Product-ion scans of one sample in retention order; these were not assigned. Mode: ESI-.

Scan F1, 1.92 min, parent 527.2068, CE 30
peak 483.2234 1.000
peak 291.1994 0.092
peak 464.3105 0.084
peak 455.2209 0.069
peak 468.2057 0.056
peak 481.6754 0.047
peak 331.2738 0.047
peak 224.9991 0.045

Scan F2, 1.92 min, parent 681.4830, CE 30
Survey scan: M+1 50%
peak 377.2477 1.000
peak 681.4769 0.996
peak 395.2494 0.285
peak 492.2878 0.076
peak 301.2165 0.065

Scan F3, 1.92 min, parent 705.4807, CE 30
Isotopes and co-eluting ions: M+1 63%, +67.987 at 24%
peak 705.4866 1.000
peak 301.2179 0.259
peak 403.2704 0.182
peak 620.4728 0.129

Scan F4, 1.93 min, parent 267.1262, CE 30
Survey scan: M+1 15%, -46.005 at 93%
peak 87.0082 1.000
peak 98.9549 0.374
peak 106.0424 0.132
peak 149.0127 0.127
peak 164.0353 0.123
peak 59.0154 0.098
peak 95.0525 0.094
peak 83.0513 0.080
peak 108.0182 0.050
peak 93.0331 0.046
peak 81.0323 0.043
peak 81.0415 0.043

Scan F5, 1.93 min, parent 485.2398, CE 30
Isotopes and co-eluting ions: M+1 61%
peak 249.1864 1.000
peak 381.2705 0.348
peak 148.0074 0.241
peak 175.1155 0.236
peak 135.0291 0.207
peak 75.0060 0.206
peak 467.3679 0.171
peak 61.9922 0.156
peak 191.1069 0.109

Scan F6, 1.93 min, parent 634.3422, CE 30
peak 61.9893 1.000
peak 571.3341 0.985
peak 541.3389 0.479

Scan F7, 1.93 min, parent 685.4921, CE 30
peak 685.4916 1.000
peak 578.2496 0.046
peak 102.0532 0.024
peak 61.9913 0.022

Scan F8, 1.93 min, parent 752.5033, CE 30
peak 303.2348 1.000
peak 466.3344 0.109
peak 305.2442 0.053
peak 750.1603 0.052

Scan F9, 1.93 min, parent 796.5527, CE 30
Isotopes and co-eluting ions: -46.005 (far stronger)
peak 712.5288 1.000
peak 778.5038 0.465
peak 315.2023 0.370
peak 726.5577 0.299
peak 331.2698 0.202
peak 462.3047 0.179
peak 347.2173 0.155
peak 722.5209 0.112
peak 764.5244 0.077
peak 179.0563 0.074
peak 711.4445 0.074

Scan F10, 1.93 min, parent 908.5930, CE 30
peak 750.5494 1.000
peak 908.6021 0.984
peak 745.4828 0.420
peak 143.0352 0.329
peak 141.0180 0.259
peak 804.5717 0.254
peak 789.5270 0.216
peak 834.4672 0.185
peak 766.5569 0.177
peak 764.5599 0.159
peak 846.5258 0.149
peak 834.5686 0.148
peak 834.5179 0.111
peak 780.6058 0.107

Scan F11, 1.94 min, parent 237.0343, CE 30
peak 158.9598 1.000
peak 79.9618 0.818
peak 59.0153 0.750
peak 158.9729 0.615
peak 87.0098 0.455
peak 71.0167 0.309
peak 57.0355 0.276
peak 61.9902 0.192

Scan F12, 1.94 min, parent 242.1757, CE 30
peak 61.9886 1.000

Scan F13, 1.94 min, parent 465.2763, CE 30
peak 196.0355 1.000
peak 268.2698 0.714
peak 140.0128 0.475
peak 404.2661 0.472
peak 376.2335 0.264
peak 78.9588 0.258
peak 197.0382 0.191
peak 152.9933 0.184
peak 267.2744 0.182

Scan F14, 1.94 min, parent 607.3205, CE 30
peak 531.1673 1.000
peak 541.3347 0.195
peak 563.1886 0.162
peak 553.3214 0.135
peak 300.1720 0.118
peak 607.3160 0.076
peak 571.3521 0.053

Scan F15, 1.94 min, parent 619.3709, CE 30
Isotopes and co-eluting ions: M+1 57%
peak 592.3640 1.000
peak 619.3677 0.776
peak 560.3379 0.063
peak 542.3296 0.055
peak 403.2717 0.054

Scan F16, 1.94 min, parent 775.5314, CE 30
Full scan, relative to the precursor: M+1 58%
peak 61.9891 1.000
peak 775.5318 0.482
peak 715.5533 0.266
peak 712.5369 0.179
peak 532.4702 0.139
peak 712.5095 0.123
peak 712.5712 0.086
peak 757.5178 0.057

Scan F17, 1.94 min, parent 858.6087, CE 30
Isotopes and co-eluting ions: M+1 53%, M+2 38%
peak 784.5785 1.000
peak 858.6141 0.263
peak 327.2333 0.153
peak 739.5128 0.040

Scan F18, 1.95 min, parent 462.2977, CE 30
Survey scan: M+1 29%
peak 462.2928 1.000
peak 196.0366 0.110
peak 401.2445 0.060
peak 265.2532 0.049
peak 140.0090 0.047
peak 309.1232 0.019
peak 78.9561 0.018
peak 364.2777 0.016
peak 61.9897 0.012
peak 419.2605 0.011
peak 377.2458 0.011
peak 140.0176 0.010
peak 265.2696 0.009
peak 405.2808 0.006

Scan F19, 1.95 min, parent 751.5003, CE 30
peak 303.2344 1.000
peak 304.2387 0.824
peak 301.2216 0.314
peak 465.3173 0.277
peak 713.5349 0.204
peak 331.2584 0.190
peak 332.2745 0.146
peak 607.1825 0.099
peak 553.5020 0.094
peak 715.5573 0.086
peak 531.1631 0.074
peak 466.3160 0.069

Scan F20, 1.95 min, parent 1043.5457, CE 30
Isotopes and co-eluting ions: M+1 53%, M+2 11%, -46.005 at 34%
peak 1043.5406 1.000
peak 958.5765 0.015
peak 983.5683 0.012
peak 655.3401 0.010
peak 723.5012 0.005

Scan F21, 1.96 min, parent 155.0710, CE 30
peak 59.0149 1.000
peak 76.9702 0.041

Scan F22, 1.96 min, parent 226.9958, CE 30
peak 112.9886 1.000
peak 99.0074 0.624
peak 83.0158 0.364
peak 41.0061 0.256
peak 59.0160 0.241
peak 71.0169 0.192
peak 111.0170 0.180
peak 73.0267 0.097
peak 61.9897 0.045

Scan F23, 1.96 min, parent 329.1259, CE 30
peak 134.0361 1.000
peak 113.0228 0.918
peak 83.0172 0.787

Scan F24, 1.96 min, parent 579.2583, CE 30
peak 289.1821 1.000

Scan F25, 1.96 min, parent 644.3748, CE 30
peak 464.3072 1.000
peak 532.1486 0.075

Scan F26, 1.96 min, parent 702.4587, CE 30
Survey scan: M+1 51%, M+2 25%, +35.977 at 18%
peak 628.4254 1.000
peak 409.3135 0.365
peak 702.4514 0.279
peak 365.3282 0.173
peak 499.4234 0.135
peak 61.9902 0.047

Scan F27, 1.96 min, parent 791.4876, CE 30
peak 717.5515 1.000
peak 731.5915 0.571
peak 750.5444 0.489
peak 741.5195 0.353
peak 717.5839 0.326
peak 709.5073 0.303
peak 717.5015 0.283
peak 750.5208 0.222
peak 757.5327 0.201
peak 757.5173 0.156
peak 331.2776 0.148
peak 405.2837 0.098
peak 331.2490 0.089
peak 741.5493 0.088

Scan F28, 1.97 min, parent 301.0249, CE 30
peak 121.0310 1.000
peak 59.0154 0.524
peak 77.0381 0.449
peak 61.9858 0.179
peak 156.9812 0.142

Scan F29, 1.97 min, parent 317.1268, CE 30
peak 154.9427 1.000
peak 111.0833 0.580
peak 155.0697 0.421
peak 175.0038 0.336
peak 59.0122 0.065

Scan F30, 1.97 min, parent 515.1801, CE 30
peak 335.2206 1.000
peak 339.1961 0.397
peak 317.2107 0.307
peak 337.9683 0.264
peak 336.3077 0.264
peak 333.2044 0.236
peak 334.9117 0.210
peak 334.2572 0.210
peak 337.2996 0.185
peak 338.3038 0.159
peak 336.9655 0.158
peak 335.9822 0.158
peak 333.8353 0.158
peak 334.1559 0.158

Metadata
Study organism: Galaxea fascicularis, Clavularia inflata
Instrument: ABI Sciex 6600 TripleTOF
Sample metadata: time: 72 h; method: HILIC, negative mode; treatment: control (27 °C); material: whole coral holobiont; chromatography: HILIC; ACQUITY UPLC BEH Amide (100 x 2.1mm,1.7um)
Data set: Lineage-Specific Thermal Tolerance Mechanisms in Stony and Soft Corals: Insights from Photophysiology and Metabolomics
